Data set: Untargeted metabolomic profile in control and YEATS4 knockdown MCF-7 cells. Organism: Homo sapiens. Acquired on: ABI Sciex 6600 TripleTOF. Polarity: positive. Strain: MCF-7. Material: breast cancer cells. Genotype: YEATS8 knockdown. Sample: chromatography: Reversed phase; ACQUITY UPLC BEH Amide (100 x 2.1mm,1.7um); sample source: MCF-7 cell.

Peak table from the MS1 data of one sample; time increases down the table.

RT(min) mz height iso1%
4.36 266.045 2.9e3 -
4.36 507.117 2.7e3 -
4.36 451.069 2.2e3 44
4.36 202.051 2.1e3 -
4.36 428.013 2.1e3 -
4.36 498.128 2.0e3 -
4.36 270.554 2.0e3 -
4.36 61.012 1.7e3 -
4.36 192.004 1.7e3 -
4.36 695.117 1.6e3 -
4.36 331.034 1.5e3 -
4.37 347.067 3.3e3 -
4.39 244.087 7.3e3 -
4.39 244.583 5.4e3 -
4.39 99.981 2.5e3 -
4.39 261.577 2.3e3 -
4.39 179.033 2.1e3 -
4.39 310.134 1.7e3 -
4.41 83.000 4.9e3 -
4.41 282.129 4.1e3 -
4.42 189.129 4.4e3 -
4.42 205.093 2.9e3 -
4.42 274.985 2.6e3 -
4.43 122.084 2.9e3 -
4.43 235.605 2.3e3 -
4.43 142.064 1.5e3 -
4.45 240.996 1.3e4 19
4.45 330.071 9.2e3 17
4.45 410.057 2.8e3 17
4.46 412.187 4.5e3 -
4.46 246.142 3.2e3 -
4.46 398.991 2.8e3 28
4.46 249.053 1.9e3 -
4.46 470.068 1.6e3 -
4.47 214.961 7.7e3 -
4.47 414.970 6.8e3 16
4.47 362.037 3.2e3 -
4.47 486.046 2.7e3 22
4.47 198.983 2.3e3 -
4.47 298.002 1.9e3 -
4.47 162.080 1.6e3 -
4.47 357.121 1.5e3 -
4.49 180.083 5.5e3 -
4.49 338.981 5.2e3 -
4.49 286.039 4.3e3 -
4.49 138.071 4.3e3 -
4.49 139.053 3.8e3 -
4.49 260.966 2.2e3 -
4.50 157.022 8.1e3 -
4.50 260.169 2.8e3 18
4.50 220.125 1.8e3 -
4.50 172.949 1.7e3 -
4.50 323.003 1.6e3 -
4.51 215.146 1.0e4 -
4.51 72.083 2.5e3 -
4.54 547.309 1.7e3 -
4.55 136.066 5.0e3 -
4.55 183.050 3.0e3 -
4.55 268.114 1.8e3 -
4.55 155.086 1.7e3 -
4.55 300.203 1.6e3 -
4.56 141.069 6.9e3 -
4.56 123.058 6.2e3 -
4.56 295.074 5.4e3 -
4.56 536.291 3.3e3 30
4.56 245.981 3.0e3 -
4.56 286.186 2.6e3 -
4.56 81.047 1.7e3 -
4.56 237.095 1.5e3 -
4.58 321.970 4.5e3 -
4.59 582.571 1.4e4 -
4.59 205.002 1.4e4 -
4.59 270.020 1.4e4 -
4.59 523.068 1.3e4 21
4.59 789.076 1.1e4 28
4.59 457.550 1.1e4 -
4.59 398.044 1.1e4 -
4.59 520.060 8.5e3 -
4.59 664.055 7.9e3 45
4.59 775.106 7.3e3 -
4.59 332.530 7.1e3 -
4.59 273.016 6.7e3 -
4.59 914.096 6.2e3 38
4.59 189.023 4.9e3 -
4.59 583.069 4.4e3 -
4.59 648.081 3.5e3 -
4.59 507.164 3.3e3 -
4.59 406.031 3.2e3 -
4.59 601.545 3.0e3 -
4.59 726.563 2.9e3 -
4.59 222.018 2.7e3 -
4.59 125.647 2.7e3 -
4.59 270.522 1.8e3 -
4.59 382.145 1.6e3 -
4.59 223.999 1.5e3 -
4.59 226.484 1.5e3 -
4.60 539.034 8.8e3 -
4.60 253.040 8.2e3 -
4.60 257.125 4.0e3 -
4.60 1023.149 3.8e3 -
